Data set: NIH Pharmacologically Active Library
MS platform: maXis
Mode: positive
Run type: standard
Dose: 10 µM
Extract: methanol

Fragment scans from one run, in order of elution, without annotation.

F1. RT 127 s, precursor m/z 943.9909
112.0658 29
394.8238 22
406.8778 23
424.4761 17
445.8866 29
477.0079 24
480.4918 23
498.4926 20
556.8036 19
607.7930 30
632.2646 20
704.7838 22
910.9371 17
943.9844 100

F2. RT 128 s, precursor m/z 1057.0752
132.1124 24
136.0707 39
239.0848 19
513.8334 15
523.3380 23
672.6830 18
677.9691 17
733.6219 16
943.1757 18
943.8299 23
943.9953 100
944.9966 61
946.0019 20
947.0122 21

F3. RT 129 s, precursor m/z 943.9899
195.0527 18
239.0294 15
313.0543 23
439.9761 16
527.9423 19
537.7189 23
654.8029 18
676.1876 18
677.9743 27
735.7260 20
771.9489 15
847.4231 26
939.7253 16
943.9888 100

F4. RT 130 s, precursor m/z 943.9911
451.4851 20
558.4766 18
561.8069 19
572.7432 19
584.7951 16
592.9867 23
621.7237 19
677.6682 21
691.0233 15
700.6470 20
763.9673 15
820.9798 16
932.9949 21
943.9853 100

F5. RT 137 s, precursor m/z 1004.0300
278.1512 45
462.8433 23
472.1991 27
555.4751 29
556.4090 32
596.8948 30
782.2241 37
792.8365 29
827.3052 31
921.9633 23
943.9865 100
944.0559 26
944.7227 36
1001.9877 24

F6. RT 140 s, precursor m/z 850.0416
164.9548 17
318.9381 15
348.9852 14
439.9887 14
503.9959 16
543.9538 16
563.9592 15
648.8829 14
676.0168 14
695.9822 15
713.6888 14
788.6895 14
807.9969 100
808.9977 22

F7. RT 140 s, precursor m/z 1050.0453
99.0044 33
129.0519 100
136.0789 20
281.2169 29
618.6658 27
675.6546 25
691.4424 22
790.0092 23
846.1026 36
848.9128 22
881.9525 38
943.9952 25
945.0045 31
998.8341 27

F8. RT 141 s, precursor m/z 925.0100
453.9406 5
565.9631 12
566.9451 5
677.9763 13
789.9857 11
790.9872 5
922.0090 100
923.0083 28

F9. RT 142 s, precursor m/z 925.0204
453.9542 5
565.9630 6
677.9738 10
789.9836 14
922.0123 100
923.0051 35

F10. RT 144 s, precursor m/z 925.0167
321.9284 5
433.9452 4
565.9647 10
677.9765 14
789.9908 14
790.9871 5
922.0085 100
923.0117 32

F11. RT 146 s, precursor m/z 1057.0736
88.0955 33
110.9518 22
136.0756 59
292.1688 19
366.7972 21
808.7017 21
906.0289 19
910.0474 32
943.9918 100
944.0639 35
944.1225 18
944.9723 33
992.5901 29
1007.9432 17

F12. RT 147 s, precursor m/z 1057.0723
136.0708 61
137.0769 20
139.0504 18
154.0839 19
482.9770 17
518.7896 18
612.8471 14
779.9150 15
789.9802 17
855.9957 17
943.9891 100
944.9818 15
978.0084 14
1039.9288 16

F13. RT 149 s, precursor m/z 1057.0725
136.0718 45
568.2979 14
612.7240 18
692.6879 22
736.7189 18
823.6049 19
924.0246 15
943.6518 21
943.9858 100
944.0832 17
944.2510 15
944.9796 29
945.9705 21
948.4881 18

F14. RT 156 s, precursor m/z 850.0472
158.0399 27
175.9874 26
406.8016 20
472.0003 23
515.9607 23
520.2283 21
523.9575 21
524.7961 29
563.9747 22
657.8369 20
675.9810 21
745.9811 22
808.0117 100
808.9825 26

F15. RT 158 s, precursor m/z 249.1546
124.0493 19
136.0696 100
137.0744 30
138.0151 7
138.0853 16
138.1672 9
148.0226 18
158.9194 23
177.0610 17
182.0885 13
192.9679 12
193.9285 13
219.1396 14
231.0926 16

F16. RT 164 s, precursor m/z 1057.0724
127.1094 20
136.0758 36
137.0767 14
499.1593 14
548.6848 15
667.0730 13
677.9793 12
695.9032 16
783.6888 16
910.5285 18
943.8665 15
943.9949 100
944.9942 34
946.0229 20

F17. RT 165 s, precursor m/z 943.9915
107.9700 16
222.1671 18
305.0383 23
416.8343 20
636.7215 26
702.6243 18
709.0861 19
740.8364 16
757.8734 21
758.3939 23
805.8466 19
902.1218 21
941.0069 22
943.9986 100

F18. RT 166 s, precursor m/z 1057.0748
107.9679 20
136.0728 56
137.0721 26
139.0717 24
589.0723 21
650.7905 19
799.1820 27
833.6203 22
871.7502 26
884.6674 26
921.9996 19
943.9918 100
944.0743 19
944.9836 31

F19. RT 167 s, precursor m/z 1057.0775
136.0741 34
243.9004 13
413.4843 17
505.8470 14
540.6208 12
684.7328 12
705.1374 12
751.0665 13
780.3600 19
817.2086 11
943.9949 100
944.1288 12
986.0421 12
1040.9351 13

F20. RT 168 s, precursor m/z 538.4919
150.9654 100
152.9963 52
166.0275 58
168.1371 54
249.9207 42
250.9065 47
258.8886 42
307.8289 42
314.8420 50
328.9031 43
394.1673 43
411.9478 54
426.7876 41
480.9016 49

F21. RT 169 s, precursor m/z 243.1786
91.0567 29
101.0207 31
102.0896 92
123.1164 45
128.1076 29
131.0848 30
134.9134 26
142.1255 25
145.0486 40
146.0497 25
148.1073 30
170.0965 26
202.1131 100
231.0955 26

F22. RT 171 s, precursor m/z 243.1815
51.9674 9
74.0546 10
93.0677 10
95.0869 9
101.8948 8
102.0909 100
123.1164 24
128.1081 17
134.9782 8
142.1232 8
145.0438 8
157.0905 8
184.1694 11
186.0824 8

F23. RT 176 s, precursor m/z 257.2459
99.0454 24
101.0287 24
101.9511 25
102.0903 100
109.0398 24
123.1148 37
143.0929 32
145.0493 72
162.0762 31
169.0942 27
170.0836 25
202.1077 63
216.9170 22
243.1364 22

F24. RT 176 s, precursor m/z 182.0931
90.9410 13
97.9615 12
101.9471 8
123.0714 10
133.9765 12
139.0506 9
140.9487 10
166.0592 25
167.0717 100
168.0762 23
182.0941 10

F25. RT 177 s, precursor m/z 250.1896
95.8669 18
102.0913 64
105.0960 15
116.1072 100
121.1010 16
123.1170 63
128.1044 15
142.1235 16
143.1239 15
145.0511 28
185.9277 15
190.9247 21
198.1897 18
216.9647 16

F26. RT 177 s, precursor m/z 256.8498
77.0894 30
102.0920 73
123.1167 100
125.0088 31
126.0547 30
143.0930 29
145.0507 94
146.0472 39
167.9670 29
183.9086 32
197.9628 30
202.1067 55
203.1036 35
227.1400 51

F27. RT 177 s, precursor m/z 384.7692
51.0162 23
102.0896 100
123.1143 28
144.9441 26
145.0482 23
161.0163 23
166.1584 27
202.1068 57
206.1472 22
228.1250 31
266.9113 23
284.1819 27
324.2061 24
350.2282 31

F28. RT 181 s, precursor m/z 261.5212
99.0480 53
101.0247 21
102.0900 24
116.1072 76
117.1101 24
118.0345 24
120.0606 21
123.1144 100
142.1252 25
143.0906 26
145.0487 94
162.0687 24
185.0657 21
202.1058 50

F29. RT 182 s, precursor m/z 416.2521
52.9694 24
57.9471 24
133.0584 23
145.0481 22
178.1192 29
190.1306 23
208.0957 97
209.1025 35
222.1492 30
255.8903 26
275.9051 23
297.8952 24
371.1941 100
372.1933 41

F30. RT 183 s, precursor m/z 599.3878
116.1048 50
123.1188 27
216.1194 100
245.1454 26
245.1672 39
285.1830 28
302.2255 35
316.8938 32
402.2977 28
418.3635 29
431.9347 31
467.3650 29
498.7946 28
524.3112 42

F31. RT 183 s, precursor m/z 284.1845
99.0441 33
102.0898 52
123.1150 40
126.0516 20
140.1406 17
143.0548 19
143.0953 17
145.0498 100
157.1104 17
202.1050 56
203.0996 14
204.1061 16
239.9749 16
245.1360 16

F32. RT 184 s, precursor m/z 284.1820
99.0427 11
101.0215 13
102.0959 9
115.0694 8
118.0452 8
123.1150 27
140.1464 8
143.0915 15
145.0477 54
146.0484 12
162.0788 14
165.8122 9
202.1070 100
203.1082 11

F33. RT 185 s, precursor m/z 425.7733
101.0247 16
123.1171 43
142.0899 16
145.0457 29
162.0774 15
184.1262 34
185.1306 17
202.0497 15
202.1079 100
245.1485 15
286.1748 17
297.6943 33
325.7344 17
384.7431 19

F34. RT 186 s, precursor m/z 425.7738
119.9167 23
123.1143 34
143.0946 88
145.0463 31
184.1342 100
197.1263 28
202.1043 77
228.1189 25
245.1494 21
284.1873 40
285.1834 54
323.2284 22
324.2143 36
385.2407 23

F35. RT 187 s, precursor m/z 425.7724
123.1160 12
126.1262 11
143.0882 17
145.0524 16
156.0942 12
158.9996 12
166.1533 12
184.1302 22
197.1375 11
202.1048 100
285.1874 24
324.2107 12
339.9607 12
385.2329 12

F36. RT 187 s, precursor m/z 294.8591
98.0980 18
99.0449 25
101.0227 17
102.0893 41
123.1166 17
126.0569 18
143.0955 34
157.1005 15
162.0788 35
184.9628 17
202.1071 100
203.1143 18
216.1246 29
245.1548 23

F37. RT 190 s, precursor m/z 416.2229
95.0812 23
99.0440 55
102.0963 30
115.0383 21
123.1175 89
145.0448 22
159.0644 91
160.0766 21
202.1009 29
216.1221 100
242.1435 39
279.8602 19
304.0624 21
305.8625 21

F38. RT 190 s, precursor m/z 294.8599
99.0403 41
101.0188 40
102.0865 46
115.0510 27
123.1165 100
128.1077 23
142.1327 29
144.0660 37
145.0473 38
146.0492 32
159.0648 25
202.1032 99
242.1359 25
285.1794 25

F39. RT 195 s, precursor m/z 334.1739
115.0394 51
116.1093 30
120.0591 100
121.0660 41
123.1311 35
141.0268 29
170.0863 26
184.8600 29
186.0771 26
189.0373 27
202.1033 24
324.2170 28
332.1384 26

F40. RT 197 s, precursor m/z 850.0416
132.9808 23
264.1965 23
392.8448 20
543.9489 20
596.2143 22
612.2712 23
634.7643 29
669.0793 23
675.9755 24
704.7150 25
807.9993 100
808.0854 21
808.9824 24
809.0291 37

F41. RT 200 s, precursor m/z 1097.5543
175.0566 10
210.8692 16
259.1227 13
304.7742 10
381.1750 100
382.1858 15
444.9499 12
538.7810 11
588.6668 11
723.9933 9
762.8020 14
888.9827 12
922.0724 14
945.9714 11

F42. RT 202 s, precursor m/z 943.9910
222.1077 23
372.9872 34
431.4965 31
438.8496 34
454.1748 45
513.8108 34
546.9659 39
663.8641 36
680.9106 28
718.9411 30
902.0060 33
903.4914 26
928.7142 31
943.9914 100

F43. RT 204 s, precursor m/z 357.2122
99.0417 22
103.0938 21
115.0396 37
116.0470 23
123.1173 65
128.1054 21
143.0948 26
145.0499 41
156.1020 21
159.0668 49
176.0877 22
184.1246 25
202.1074 100
216.1196 37

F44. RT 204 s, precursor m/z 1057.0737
132.9028 35
136.0750 68
136.1439 35
138.0247 57
589.6667 44
616.6920 38
701.9703 35
757.7419 38
785.7352 38
868.5564 46
885.6387 49
943.9832 100
944.9590 37
945.0088 66

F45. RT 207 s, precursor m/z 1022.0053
181.0478 20
402.8087 24
403.8560 27
512.4759 25
606.9635 29
613.7443 20
653.1024 25
686.4161 20
803.0799 20
812.1355 21
847.1842 27
943.9903 100
945.5482 23
947.0850 22

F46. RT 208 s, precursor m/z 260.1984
49.0774 33
99.0401 31
103.0534 26
105.0757 31
115.0543 23
162.1262 39
171.9812 22
191.0870 24
198.9426 31
214.9379 31
236.9263 26
242.1911 100
243.1902 23
260.2015 42

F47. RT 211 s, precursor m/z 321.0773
118.0619 25
123.1134 14
123.1399 14
156.1017 19
166.0687 15
167.0703 87
194.1066 15
246.9799 14
251.8755 18
263.0623 15
274.0224 60
275.0280 31
276.0204 100
285.1860 14

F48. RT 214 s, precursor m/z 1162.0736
158.9646 19
179.9383 22
181.0468 35
197.8929 17
239.0830 21
240.0862 20
241.0673 100
242.0764 19
245.1986 21
492.0084 22
719.3899 25
733.1641 19
856.0785 21
1030.5786 20

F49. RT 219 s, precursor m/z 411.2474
111.0894 15
139.0741 26
141.1461 16
171.1522 12
195.0659 100
196.0671 37
199.0845 13
200.1797 20
235.2289 13
323.2208 23
331.1161 15
344.2052 13
383.2238 14
411.2446 15

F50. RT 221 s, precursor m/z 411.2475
93.8720 29
95.9215 32
177.1669 29
179.1780 25
194.8803 25
195.0639 100
196.0684 30
199.1855 28
202.1035 29
212.0615 27
253.0953 29
266.9567 24
355.2145 29
411.2427 27

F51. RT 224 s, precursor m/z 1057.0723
136.0741 81
137.0837 29
140.0686 27
269.1856 29
312.1708 26
353.3001 25
406.2274 25
514.3746 32
759.0295 24
791.9173 41
838.6212 26
858.3968 29
943.9976 100
944.9954 45

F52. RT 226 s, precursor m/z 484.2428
91.0526 53
172.0762 45
173.0821 100
174.0866 42
194.0912 42
201.1077 44
202.0855 51
229.1312 51
255.1479 76
267.1505 99
299.1737 57
300.1726 46
329.1307 43
418.2124 47

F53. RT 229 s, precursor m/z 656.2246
206.0597 66
207.0653 40
211.1448 34
222.1137 41
259.9831 55
301.0312 80
302.0378 54
303.0261 100
304.0226 42
346.0520 87
348.0506 77
383.0374 38
385.0257 45
428.0830 46

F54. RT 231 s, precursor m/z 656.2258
207.0661 96
208.0708 33
222.1133 39
285.9850 46
287.9852 36
291.1686 26
301.0338 66
303.0237 64
304.0047 28
305.0126 64
346.0567 100
347.0517 30
348.0495 76
349.0525 41

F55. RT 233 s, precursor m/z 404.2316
158.0957 41
170.0896 31
196.1151 44
206.0883 31
208.1163 49
220.1130 32
222.1257 44
223.1281 32
234.1243 32
239.1507 33
251.1533 42
282.1298 58
313.1801 90
404.2262 100

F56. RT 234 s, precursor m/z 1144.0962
206.2388 24
221.9211 20
223.0933 100
224.1012 41
225.0931 51
241.0648 22
414.8864 21
425.0138 21
825.9442 21
845.1135 20
865.1407 22
902.7385 21
943.9815 22
994.5117 21

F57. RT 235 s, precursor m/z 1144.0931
155.0441 38
190.0154 46
220.0923 35
223.0922 100
223.1263 52
224.1067 47
224.1621 35
236.1609 47
325.0631 54
345.0365 45
575.8389 50
820.7235 35
943.9630 72
949.7029 37

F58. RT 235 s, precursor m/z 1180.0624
95.8611 19
147.0894 32
204.8803 20
259.0589 100
260.0611 26
263.0784 20
286.9297 22
294.0875 21
461.2561 23
587.9667 23
601.6016 20
739.0173 19
805.7901 24
943.9851 33

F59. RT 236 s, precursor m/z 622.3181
222.0546 60
226.9359 30
254.0723 32
259.0583 41
260.9293 35
291.1151 30
300.8291 44
312.0954 100
314.1394 39
335.8992 40
361.7563 32
442.2079 44
448.1501 32
453.7758 33

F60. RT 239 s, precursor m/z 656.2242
206.0579 33
207.0667 55
208.0733 22
259.9927 23
285.9876 28
287.9843 41
291.1691 32
301.0318 76
302.0374 39
303.0235 63
305.0114 65
346.0544 100
347.0591 23
348.0530 98

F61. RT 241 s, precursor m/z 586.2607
202.1026 17
206.0358 16
216.1169 25
222.8292 21
278.0908 100
279.0883 37
280.0867 28
287.1187 18
308.9127 18
354.9860 15
358.1118 15
380.9324 18
401.2090 18
469.5346 17

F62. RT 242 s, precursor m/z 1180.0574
217.0470 27
226.2172 20
239.1434 16
259.0569 100
260.0599 16
260.0913 20
263.0560 15
487.7969 19
639.2961 29
721.7301 22
943.9843 58
945.0073 54
946.0026 21
991.7079 20

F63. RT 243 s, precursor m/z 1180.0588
145.0592 25
259.0535 100
260.0559 20
370.0297 22
406.8619 19
530.9376 21
641.9810 25
650.8112 19
726.8293 25
827.7237 22
842.8118 21
943.9950 48
945.0044 21
992.8047 31

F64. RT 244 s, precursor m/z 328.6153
76.8729 26
96.0795 27
99.0698 28
167.0716 44
178.0689 29
205.0913 27
207.0704 52
211.1454 100
212.1463 49
219.1014 26
220.0777 32
223.0908 35
259.9899 32
302.0320 30

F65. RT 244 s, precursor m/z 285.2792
91.0525 16
93.0697 12
95.0867 8
105.0185 8
105.0688 26
107.0454 11
115.0542 13
117.0686 34
129.0679 39
131.0841 24
142.0773 14
143.0844 15
185.9278 8
270.2193 100

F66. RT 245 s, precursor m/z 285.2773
91.0502 21
105.0709 35
117.0708 80
119.0856 23
121.1008 22
128.0634 22
129.0698 75
133.0658 21
143.0846 33
156.9459 21
157.1080 22
171.1157 26
174.1271 25
270.2191 100

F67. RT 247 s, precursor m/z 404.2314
91.0536 63
168.0809 29
169.0846 30
181.0887 48
182.0966 29
208.1109 44
220.1110 30
221.1171 45
222.1259 36
239.1517 37
251.1514 39
312.1726 56
313.1771 85
404.2329 100

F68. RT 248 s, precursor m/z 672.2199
168.0727 46
247.0093 54
274.9769 44
300.0291 68
301.0223 80
301.0269 56
302.0195 62
327.0109 89
329.0065 92
330.0087 86
344.0356 61
346.0304 100
347.0617 43
368.0322 74

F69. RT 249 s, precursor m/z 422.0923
60.8958 18
91.0511 18
95.0289 15
123.0238 100
124.0272 14
140.9110 15
165.0723 63
166.0728 23
187.9470 16
198.9470 14
237.1408 15
281.1169 14
311.1700 14
324.3854 18

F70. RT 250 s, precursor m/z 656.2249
206.0604 26
207.0676 100
222.1142 29
224.0928 19
259.9921 23
285.9864 22
287.9861 29
301.0324 82
302.0374 22
303.0280 92
304.0282 21
305.0104 52
346.0538 68
348.0513 73

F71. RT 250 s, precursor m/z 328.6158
138.1269 24
179.0680 27
192.0810 33
206.0569 33
207.0629 48
211.1443 100
212.1460 32
222.1142 52
224.1033 35
253.1028 26
287.9913 26
301.0319 31
303.0130 34
304.0288 24

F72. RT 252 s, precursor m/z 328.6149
179.0694 19
180.0584 19
206.0545 21
207.0685 46
208.0873 19
211.1425 100
212.1435 28
221.1069 27
222.1173 30
257.9879 17
259.9896 32
273.0037 25
284.9945 19
305.0085 18

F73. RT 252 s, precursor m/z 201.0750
98.0640 29
101.0382 34
105.0267 38
112.1059 27
117.0290 29
119.0856 33
141.1639 28
151.0519 44
162.0231 29
165.0701 72
176.0596 51
177.0723 59
187.0203 29
199.0342 100

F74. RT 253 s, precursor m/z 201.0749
99.0910 18
109.0741 15
113.1058 18
125.1112 9
152.0591 16
163.0513 22
164.0619 10
165.0690 100
166.0741 12
168.0535 10
177.0692 19
178.0753 12
197.0412 14
199.0292 69

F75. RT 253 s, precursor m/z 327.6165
122.0754 19
138.1293 22
179.0704 17
206.0608 16
206.9911 17
207.0639 40
207.0924 36
211.1408 100
212.1470 25
222.1161 22
224.0905 22
285.9833 20
301.0334 36
303.0310 22

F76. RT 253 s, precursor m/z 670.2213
207.0663 31
209.1270 23
222.1181 47
248.0944 35
299.0172 54
301.0291 100
303.0281 76
327.0092 53
329.0069 41
346.0378 36
348.0484 28
383.0411 33
424.0648 27
428.0773 35

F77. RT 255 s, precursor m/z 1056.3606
271.0316 6
273.0433 4
275.0456 5
356.1025 6
358.1011 5
401.1428 100
402.1491 30
403.1395 34
404.1406 5
404.2317 27
405.1364 4
405.2362 10
406.1396 4

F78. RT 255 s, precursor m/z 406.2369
139.1223 45
181.0884 45
221.0419 44
222.0441 39
223.0386 33
233.0002 100
234.0020 57
235.0575 50
236.0605 55
237.0678 34
273.0298 58
274.0338 52
404.1405 33
404.2307 59

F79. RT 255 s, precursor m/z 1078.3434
240.2805 6
331.1616 9
332.1674 6
368.0328 18
369.0359 9
370.0314 17
375.1575 6
423.1251 100
424.1263 17
425.1218 38
426.1215 17
635.1865 7
676.2158 11
678.2060 15

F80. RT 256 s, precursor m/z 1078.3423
331.1647 23
368.0364 73
369.0416 24
370.0327 77
371.0430 26
423.1242 100
424.1279 28
425.1279 52
426.1302 21
426.2146 21
676.2063 33
677.2194 22
678.2102 23
679.2076 22

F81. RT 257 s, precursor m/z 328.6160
179.0708 37
183.1461 23
191.0718 23
192.0779 25
206.0603 32
206.0811 28
207.0676 57
211.1433 100
221.1048 43
222.1118 25
287.0068 22
301.0317 23
303.0198 19
305.0117 28

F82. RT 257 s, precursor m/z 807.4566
268.1800 5
300.1704 6
312.1734 15
313.1758 25
360.2410 10
404.2310 100
405.2350 40
406.2417 5

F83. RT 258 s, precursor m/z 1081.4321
191.1171 23
303.1328 16
368.0338 71
370.0351 100
377.1892 22
423.1234 20
424.1319 16
442.8613 15
495.2493 20
676.2014 41
677.2193 26
678.2154 42
850.5428 17
884.1937 16

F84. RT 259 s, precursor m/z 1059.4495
227.1279 18
271.8734 20
312.1686 19
341.0404 21
343.0134 19
385.0336 14
404.2323 100
405.2332 56
405.8906 22
406.2556 16
550.6913 18
568.8724 14
666.5641 21
943.9769 27

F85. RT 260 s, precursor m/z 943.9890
160.9987 73
403.2047 86
455.2232 95
458.8101 100
481.4216 89
509.8080 84
524.9055 75
586.7994 77
597.3815 84
708.7736 80
728.6761 100
872.9849 91
922.0830 77
934.7533 77

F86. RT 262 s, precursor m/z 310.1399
64.9963 9
102.0838 10
119.0877 9
124.9967 9
127.0870 9
128.0619 9
130.0683 11
134.9621 12
160.9730 100
161.9797 20
162.9693 26
198.1280 9
200.9169 9
277.0437 9

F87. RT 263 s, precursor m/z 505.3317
241.0398 7
242.0544 7
262.9040 8
295.0131 7
315.1918 9
319.0587 7
370.0446 9
382.3395 7
393.2906 7
403.8761 7
423.4144 9
450.8383 10
502.9416 9
505.3328 100

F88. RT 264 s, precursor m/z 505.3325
95.0054 5
153.0751 5
169.0235 5
215.1210 7
251.9795 5
273.1666 6
289.1352 5
289.9484 6
301.2089 6
341.1578 5
390.1941 6
428.8500 5
454.7217 6
505.3354 100

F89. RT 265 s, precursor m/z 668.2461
159.8062 46
206.0584 81
207.0651 59
223.0905 49
277.0143 55
287.9892 61
299.0203 55
303.0139 63
303.0224 80
303.0325 47
346.0515 100
348.0537 57
428.0701 44
653.2447 47

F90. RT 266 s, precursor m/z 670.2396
206.1613 34
207.0625 100
285.9912 41
287.9932 40
302.0316 32
303.0159 72
305.9982 37
346.0515 67
348.0490 91
387.1531 36
397.0769 33
399.0625 44
414.8533 33
668.2267 45

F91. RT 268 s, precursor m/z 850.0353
154.9970 23
303.8887 24
330.8589 24
382.3980 21
424.8040 23
434.8393 19
471.9482 24
511.2243 19
685.2489 18
693.9985 20
808.0049 100
809.0475 20
809.9593 18
833.0973 22
